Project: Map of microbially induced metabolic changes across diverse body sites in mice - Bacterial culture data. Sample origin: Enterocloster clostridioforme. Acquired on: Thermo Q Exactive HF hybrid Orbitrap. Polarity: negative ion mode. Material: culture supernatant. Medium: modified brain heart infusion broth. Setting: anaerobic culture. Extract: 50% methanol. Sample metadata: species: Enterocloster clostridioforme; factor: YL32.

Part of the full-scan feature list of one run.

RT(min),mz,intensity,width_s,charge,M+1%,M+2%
6.82,495.203,1.0e4,7,-,-,-
6.82,372.993,1.0e4,3,-,-,-
6.82,512.659,9.8e3,9,-,-,-
6.82,475.174,9.5e3,3,-,-,-
6.82,480.703,9.0e3,8,-,-,-
6.83,128.877,8.2e4,15,-,-,-
6.83,92.944,3.5e4,4,-,-,-
6.83,232.896,3.0e4,9,-,-,-
6.83,362.789,2.8e4,8,-,-,-
6.83,306.828,1.8e4,8,-,-,-
6.83,174.864,1.8e4,13,-,-,-
6.83,422.745,1.5e4,8,-,-,-
6.83,472.761,1.2e4,6,-,-,-
6.83,130.874,1.0e4,8,-,-,-
6.83,318.808,1.0e4,8,-,-,-
6.83,374.815,9.3e3,7,-,-,-
6.84,419.205,5.0e4,5,1,19,34
6.84,119.946,2.4e4,16,-,-,-
6.84,499.145,2.2e4,4,-,-,-
6.84,501.142,1.5e4,3,-,-,-
6.85,441.186,8.7e4,5,1,20,29
6.85,354.847,6.8e4,9,-,-,-
6.85,351.076,3.8e4,3,-,-,-
6.85,61.988,3.8e4,8,-,-,-
6.85,556.311,3.5e4,13,-,-,-
6.85,190.042,3.0e4,5,-,-,-
6.85,509.173,1.9e4,6,-,-,-
6.85,446.020,1.1e4,16,-,-,-
6.85,293.149,1.1e4,6,-,-,-
6.85,141.967,1.1e4,9,-,-,-
6.85,104.973,9.9e3,11,-,-,-
6.86,364.197,7.4e4,3,-,-,-
6.86,356.844,6.6e4,8,-,-,-
6.86,290.854,6.2e4,9,-,-,-
6.86,372.818,3.6e4,6,-,-,-
6.86,422.834,3.6e4,6,-,-,-
6.86,438.808,2.2e4,6,-,-,-
6.86,170.079,2.2e4,2,-,-,-
6.86,430.776,2.1e4,8,-,-,-
6.86,440.805,1.9e4,7,-,-,-
6.86,415.200,1.8e4,12,-,-,-
6.86,318.119,1.8e4,3,-,-,-
6.86,416.800,1.7e4,6,-,-,-
6.86,428.779,1.6e4,8,-,-,-
6.86,390.059,1.6e4,13,-,-,-
6.86,324.019,1.4e4,8,-,-,-
6.86,426.828,1.3e4,8,-,-,-
6.86,517.184,1.2e4,8,-,-,-
6.86,488.735,1.2e4,6,-,-,-
6.86,322.152,1.2e4,5,-,-,-
6.86,298.061,1.1e4,10,-,-,-
6.86,384.225,1.1e4,5,-,-,-
6.86,449.965,1.1e4,5,-,-,-
6.86,298.941,9.9e3,50,-,-,-
6.86,432.773,9.8e3,6,-,-,-
6.86,225.060,9.6e3,20,-,-,-
6.86,396.824,9.1e3,7,-,-,-
6.86,410.043,9.0e3,5,-,-,-
6.87,84.990,8.2e4,7,-,-,-
6.87,366.873,6.4e4,7,-,-,-
6.87,286.176,5.4e4,9,1,13,-
6.87,388.062,5.2e4,18,-,-,-
6.87,234.107,5.1e4,10,-,-,-
6.87,314.860,5.0e4,9,-,-,-
6.87,227.139,4.9e4,23,-,-,-
6.87,380.850,4.4e4,7,-,-,-
6.87,424.831,3.8e4,7,-,-,-
6.87,586.239,3.6e4,7,1,33,34
6.87,296.064,3.6e4,7,-,-,-
6.87,370.821,2.9e4,8,-,-,-
6.87,382.847,2.8e4,8,-,-,-
6.87,336.166,2.7e4,3,-,-,-
6.87,414.803,2.6e4,8,-,-,-
6.87,456.049,2.2e4,10,-,-,-
6.87,490.821,2.2e4,5,-,-,-
6.87,519.202,2.0e4,5,-,-,-
6.87,358.841,2.0e4,8,-,-,-
6.87,412.806,1.9e4,8,-,-,-
6.87,186.917,1.9e4,10,-,-,-
6.87,374.831,1.7e4,7,-,-,-
6.87,392.006,1.6e4,9,-,-,-
6.87,242.100,1.5e4,5,-,-,-
6.87,482.790,1.4e4,8,-,-,-
6.87,280.112,1.3e4,3,-,-,-
6.87,306.844,1.3e4,8,-,-,-
6.87,498.764,1.2e4,7,-,-,-
6.87,564.257,1.1e4,7,-,-,-
6.87,480.793,1.1e4,6,-,-,-
6.87,644.197,1.1e4,6,-,-,-
6.87,316.857,9.5e3,7,-,-,-
6.89,432.863,5.1e4,6,-,-,-
6.89,300.883,3.0e4,7,-,-,-
6.89,448.837,2.9e4,7,-,-,-
6.89,102.937,2.8e4,9,-,-,-
6.89,150.055,1.9e4,21,-,-,-
6.89,492.818,1.6e4,6,-,-,-
6.89,112.995,1.3e4,5,-,-,-
6.89,506.795,1.3e4,5,-,-,-
6.89,508.792,1.2e4,7,-,-,-
6.89,328.836,1.1e4,9,-,-,-
6.89,332.163,1.1e4,7,-,-,-
6.89,302.161,1.1e4,3,-,-,-
6.89,148.979,1.0e4,11,-,-,-
6.90,434.860,3.6e4,7,-,-,-
6.90,146.982,3.1e4,11,-,-,-
6.90,229.155,2.7e4,9,-,-,-
6.90,450.834,2.3e4,7,-,-,-
6.90,516.824,2.1e4,5,-,-,-
6.90,159.868,2.1e4,4,-,-,-
6.90,502.847,2.0e4,6,-,-,-
6.90,347.046,1.3e4,10,-,-,-
6.90,250.883,1.3e4,12,-,-,-
6.90,654.226,1.1e4,5,-,-,-
6.91,390.879,7.6e4,9,-,-,-
6.91,113.007,6.8e4,6,-,-,-
6.91,157.870,6.5e4,3,-,-,-
6.91,458.866,5.5e4,9,-,-,-
6.91,324.888,4.2e4,7,-,-,-
6.91,316.873,3.4e4,8,-,-,-
6.91,256.901,3.4e4,10,-,-,-
6.91,248.886,3.1e4,12,-,-,-
6.91,500.850,2.9e4,5,-,-,-
6.91,392.876,2.8e4,8,-,-,-
6.91,384.860,2.3e4,9,-,-,-
6.91,460.863,2.2e4,8,-,-,-
6.91,338.865,1.6e4,7,-,-,-
6.91,568.837,1.6e4,4,-,-,-
6.91,474.839,1.4e4,9,-,-,-
6.91,406.852,1.4e4,9,-,-,-
6.91,318.870,1.3e4,9,-,-,-
6.91,518.821,1.3e4,5,-,-,-
6.91,368.032,1.2e4,9,-,-,-
6.91,270.878,1.2e4,8,-,-,-
6.91,586.808,1.2e4,3,-,-,-
6.91,584.811,1.1e4,5,-,-,-
6.91,354.163,1.0e4,10,-,-,-
6.91,514.268,1.0e4,5,-,-,-
6.91,368.870,1.0e4,8,-,-,-
6.91,138.859,9.6e3,13,-,-,-
6.91,524.036,9.5e3,7,-,-,-
6.92,510.879,5.4e4,8,-,-,-
6.92,444.889,3.2e4,9,-,-,-
6.92,180.066,2.6e4,6,-,-,-
6.92,594.840,2.5e4,7,-,-,-
6.92,512.876,1.6e4,5,-,-,-
6.92,570.834,9.6e3,3,-,-,-
6.92,436.019,9.4e3,9,-,-,-
6.94,411.990,3.5e4,7,-,-,-
6.94,526.853,3.5e4,8,-,-,-
6.94,459.994,1.9e4,9,-,-,-
6.94,732.242,1.7e4,6,-,-,-
6.94,277.019,1.6e4,7,-,-,-
6.94,528.850,1.4e4,6,-,-,-
6.94,553.983,1.1e4,5,-,-,-
6.94,542.827,1.1e4,10,-,-,-
6.94,301.970,9.8e3,11,-,-,-
6.95,596.268,8.4e4,9,1,31,-
6.95,402.035,4.5e4,7,-,-,-
6.95,470.022,3.7e4,5,-,-,-
6.95,344.003,3.5e4,10,-,-,-
6.95,664.255,3.1e4,7,1,35,-
6.95,484.868,3.1e4,13,-,-,-
6.95,328.113,3.0e4,5,-,-,-
6.95,578.866,2.6e4,9,-,-,-
6.95,479.978,2.4e4,6,-,-,-
6.95,538.009,2.2e4,5,-,-,-
6.95,527.213,1.9e4,10,-,-,-
6.95,214.048,1.5e4,12,-,-,-
6.95,350.022,1.5e4,5,-,-,-
6.95,418.009,1.5e4,6,-,-,-
6.95,547.965,1.3e4,8,-,-,-
6.95,274.021,1.1e4,5,-,-,-
6.95,196.022,9.7e3,28,-,-,-
6.95,360.972,8.7e3,13,-,-,-
6.96,334.048,7.7e4,6,-,-,-
6.96,130.957,5.2e4,34,-,-,-
6.96,159.869,3.6e4,4,-,-,-
6.96,254.161,1.8e4,5,-,-,-
6.96,605.997,1.7e4,6,-,-,-
6.96,216.134,1.6e4,8,-,-,-
6.96,485.996,1.4e4,5,-,-,-
6.96,429.092,1.1e4,4,-,-,-
6.96,300.971,1.1e4,9,-,-,-
6.97,416.881,3.6e4,15,-,-,-
6.97,361.105,3.5e4,7,1,21,-
6.97,344.217,3.5e4,16,1,21,-
6.97,249.807,1.7e4,4,-,-,-
6.97,129.975,1.7e4,30,-,-,-
6.97,292.985,1.4e4,18,-,-,-
6.97,224.998,1.3e4,22,-,-,-
6.97,673.984,9.8e3,6,-,-,-
6.97,324.906,9.8e3,22,-,-,-
6.97,295.126,9.4e3,15,-,-,-
6.97,621.970,9.0e3,6,-,-,-
6.98,536.882,7.3e4,11,1,10,-
6.98,588.895,6.9e4,10,1,10,-
6.98,348.894,4.0e4,14,-,-,-
6.98,604.869,3.7e4,12,1,15,-
6.98,280.907,2.8e4,19,-,-,-
6.98,552.856,2.4e4,11,-,-,-
6.98,656.882,2.1e4,10,-,-,-
6.98,181.965,1.7e4,4,-,-,-
6.98,395.955,1.6e4,5,-,-,-
6.98,602.052,1.5e4,19,-,-,-
6.98,303.971,1.4e4,11,-,-,-
6.98,620.843,1.3e4,11,-,-,-
6.98,402.163,1.0e4,5,-,-,-
7.00,420.072,3.8e4,29,-,-,-
7.00,259.981,3.4e4,5,-,-,-
7.00,327.968,3.0e4,5,-,-,-
7.00,672.856,2.0e4,5,-,-,-
7.00,151.996,1.8e4,19,-,-,-
7.00,328.902,1.4e4,26,-,-,-
7.00,463.942,9.1e3,4,-,-,-
7.01,462.876,3.7e4,18,-,-,-
7.01,334.176,2.7e4,7,-,-,-
7.01,410.863,2.5e4,25,-,-,-
7.01,182.976,1.8e4,20,-,-,-
7.01,112.977,1.8e4,7,-,-,-
7.01,396.889,1.1e4,15,-,-,-
7.01,287.970,1.1e4,15,-,-,-
7.02,626.978,1.6e4,5,-,-,-
7.02,95.976,1.3e4,4,-,-,-
7.03,543.017,6.7e4,5,1,25,-
7.03,261.040,5.6e4,4,-,-,-
7.03,329.027,5.3e4,5,1,18,31
7.03,491.004,5.2e4,5,1,18,-
7.03,558.991,4.1e4,5,1,20,-
7.03,278.074,3.4e4,7,-,-,-
7.03,416.998,2.1e4,5,-,-,-
7.03,678.992,1.9e4,5,-,-,-
7.03,565.127,1.8e4,3,-,-,-
7.03,465.001,1.7e4,5,-,-,-
7.03,263.037,1.6e4,5,-,-,-
7.03,345.001,1.5e4,4,-,-,-
7.03,556.174,1.4e4,5,-,-,-
7.03,633.114,1.3e4,3,-,-,-
7.03,249.087,1.3e4,3,-,-,-
7.03,694.966,1.2e4,5,-,-,-
7.03,412.988,9.7e3,4,-,-,-
7.03,434.100,8.9e3,5,-,-,-
7.04,423.017,8.1e4,5,1,17,9
7.04,84.990,8.1e4,11,-,-,-
7.04,429.152,4.1e4,4,1,20,-
7.04,293.051,4.0e4,5,-,-,-
7.04,349.011,3.4e4,5,-,-,-
7.04,611.004,3.3e4,4,1,14,-
7.04,497.140,2.8e4,4,-,-,-
7.04,225.063,2.5e4,4,-,-,-
7.04,488.187,2.4e4,4,-,-,-
7.04,112.975,2.3e4,5,-,-,-
7.04,112.993,2.2e4,11,-,-,-
7.04,112.978,1.9e4,5,-,-,-
7.04,112.995,1.4e4,5,-,-,-
7.04,116.050,1.4e4,4,-,-,-
7.04,552.972,1.3e4,4,-,-,-
7.04,484.985,1.3e4,5,-,-,-
7.04,309.024,1.3e4,4,-,-,-
7.04,532.988,1.2e4,3,-,-,-
7.04,624.161,1.0e4,3,-,-,-
7.04,277.014,1.0e4,4,-,-,-
7.04,272.066,9.3e3,4,-,-,-
7.04,346.061,9.0e3,7,-,-,-
7.04,399.011,9.0e3,3,-,-,-
7.04,480.975,8.8e3,4,-,-,-
7.05,397.014,2.2e4,5,-,-,-
7.06,376.186,3.9e4,7,-,-,-
7.06,342.875,2.4e4,28,-,-,-
7.06,530.863,1.4e4,12,-,-,-
7.06,444.173,1.2e4,6,-,-,-
7.06,256.919,1.0e4,30,-,-,-
7.06,367.905,1.0e4,15,-,-,-
7.06,467.080,9.7e3,7,-,-,-
7.06,598.850,9.3e3,10,-,-,-
7.07,534.065,2.3e4,23,-,-,-
7.07,471.280,2.2e4,4,-,-,-
7.07,478.850,1.1e4,18,-,-,-
7.08,399.094,3.2e4,35,-,-,-
7.08,249.807,2.9e4,5,-,-,-
7.08,569.255,1.4e4,10,-,-,-
7.08,556.046,1.2e4,18,-,-,-
7.08,304.986,9.0e3,5,-,-,-
7.10,113.008,8.9e4,4,-,-,-
7.10,466.077,7.1e4,28,-,-,-
7.10,488.059,2.8e4,22,-,-,-
7.10,191.931,2.7e4,40,-,-,-
7.10,400.086,2.1e4,32,-,-,-
7.10,429.216,1.9e4,11,-,-,-
7.10,551.317,1.4e4,22,-,-,-
7.10,571.940,1.4e4,5,-,-,-
7.10,215.081,1.1e4,3,-,-,-
7.10,253.093,9.1e3,8,-,-,-
7.10,377.189,9.1e3,5,-,-,-
7.10,646.255,8.9e3,15,-,-,-
7.11,623.953,1.3e4,5,-,-,-
7.11,263.139,9.3e3,3,-,-,-
7.12,232.004,7.0e4,5,-,-,-
7.12,401.196,6.5e4,4,1,21,-
7.12,487.979,4.0e4,6,-,-,-
7.12,367.978,3.9e4,5,-,-,-
7.12,206.001,3.1e4,5,-,-,-
7.12,299.991,3.0e4,5,-,-,-
7.12,435.965,2.7e4,5,-,-,-
7.12,429.947,2.2e4,6,-,-,-
7.12,503.953,2.1e4,5,-,-,-
7.12,356.138,2.0e4,5,-,-,-
7.12,555.966,1.9e4,6,-,-,-
7.12,497.934,1.6e4,6,-,-,-
7.12,260.056,1.4e4,8,-,-,-
7.12,217.030,1.3e4,5,-,-,-
7.12,273.988,1.3e4,5,-,-,-
7.12,379.061,1.1e4,5,-,-,-
7.13,293.973,7.9e4,6,1,7,6
7.13,112.963,7.4e4,3,-,-,-
7.13,299.113,6.2e4,4,1,16,18
7.13,361.960,2.7e4,7,-,-,-
7.13,397.018,2.1e4,6,-,-,-
7.13,288.122,1.8e4,5,-,-,-
7.13,387.062,1.6e4,5,-,-,-
7.13,345.119,1.6e4,3,-,-,-
7.13,149.042,1.2e4,6,-,-,-
7.13,188.035,1.1e4,8,-,-,-
7.13,455.050,1.1e4,4,-,-,-
7.13,341.976,1.0e4,5,-,-,-
7.13,207.998,9.9e3,5,-,-,-
7.14,113.007,8.6e4,3,-,-,-
7.14,112.995,2.0e4,13,-,-,-
7.14,409.309,1.2e4,24,-,-,-
7.14,100.040,1.1e4,5,-,-,-
7.15,84.990,7.0e4,6,-,-,-
7.15,112.962,5.4e4,4,-,-,-
7.15,112.977,1.8e4,3,-,-,-
7.15,550.039,9.2e3,28,-,-,-
7.16,113.007,7.5e4,3,-,-,-
7.16,331.103,5.5e4,17,-,-,-
7.16,482.051,2.1e4,29,-,-,-
7.16,129.962,1.5e4,32,-,-,-
7.16,112.977,1.2e4,6,-,-,-
7.16,343.197,1.2e4,5,-,-,-
7.16,248.079,1.1e4,6,-,-,-
7.16,336.166,1.0e4,3,-,-,-
7.17,112.963,8.1e4,8,-,-,-
7.17,192.928,3.9e4,17,-,-,-
7.17,318.148,2.0e4,10,-,-,-
7.17,373.175,9.7e3,3,-,-,-
7.19,239.103,1.7e4,5,-,-,-
7.19,112.991,1.4e4,10,-,-,-
7.19,112.978,1.2e4,6,-,-,-
7.19,112.995,1.0e4,6,-,-,-
7.20,157.869,1.9e4,14,-,-,-
7.20,112.979,1.2e4,8,-,-,-
7.20,215.055,9.3e3,9,-,-,-
7.21,364.186,2.0e4,11,1,21,-
7.21,180.875,2.0e4,14,-,-,-
7.21,112.975,1.4e4,7,-,-,-
7.21,182.873,1.1e4,12,-,-,-
7.22,299.918,1.9e4,37,-,-,-
7.22,298.176,9.5e3,18,-,-,-
7.23,113.007,7.2e4,8,-,-,-
7.23,260.915,1.6e4,27,-,-,-
7.23,112.977,1.3e4,12,-,-,-
7.25,261.123,4.3e4,4,1,17,-
7.25,419.028,1.7e4,7,-,-,-
7.25,305.035,1.5e4,7,-,-,-
7.25,286.103,1.1e4,6,-,-,-
7.25,329.110,1.0e4,4,-,-,-
7.25,487.015,8.9e3,6,-,-,-
7.26,249.807,6.1e4,13,-,-,-
7.26,188.932,5.5e4,39,-,-,-
7.26,351.040,4.1e4,7,1,10,-
7.26,116.928,4.0e4,20,-,-,-
7.26,352.085,3.8e4,53,-,-,-
7.26,402.116,3.5e4,4,-,-,-
7.26,320.160,1.4e4,4,-,-,-
7.26,112.977,1.3e4,6,-,-,-
7.26,299.027,1.2e4,8,-,-,-
7.26,238.130,8.8e3,5,-,-,-
7.27,316.186,7.3e4,5,1,12,-
7.27,112.963,6.0e4,9,-,-,-
7.27,226.801,4.5e4,13,-,-,-
7.27,414.064,3.3e4,40,-,-,-
7.27,113.008,2.9e4,5,-,-,-
7.27,185.056,2.0e4,7,-,-,-
7.27,384.173,1.3e4,5,-,-,-
7.27,470.223,1.2e4,4,-,-,-
7.28,277.118,2.2e4,8,1,15,-
7.28,232.931,9.6e3,44,-,-,-
7.29,316.737,4.7e4,16,-,-,-
7.29,521.184,4.2e4,6,1,23,-
7.29,192.928,4.2e4,7,-,-,-
7.29,105.960,4.1e4,59,-,-,-
7.29,391.197,1.9e4,4,-,-,-
7.29,159.867,1.1e4,12,-,-,-
7.29,192.932,1.1e4,37,-,-,-
7.29,90.009,1.0e4,60,-,-,-
7.29,159.866,8.8e3,14,-,-,-
7.31,105.989,7.2e4,64,-,-,-
7.31,431.228,3.2e4,8,1,24,-
7.31,226.799,2.4e4,15,-,-,-
7.31,333.030,2.3e4,6,-,-,-
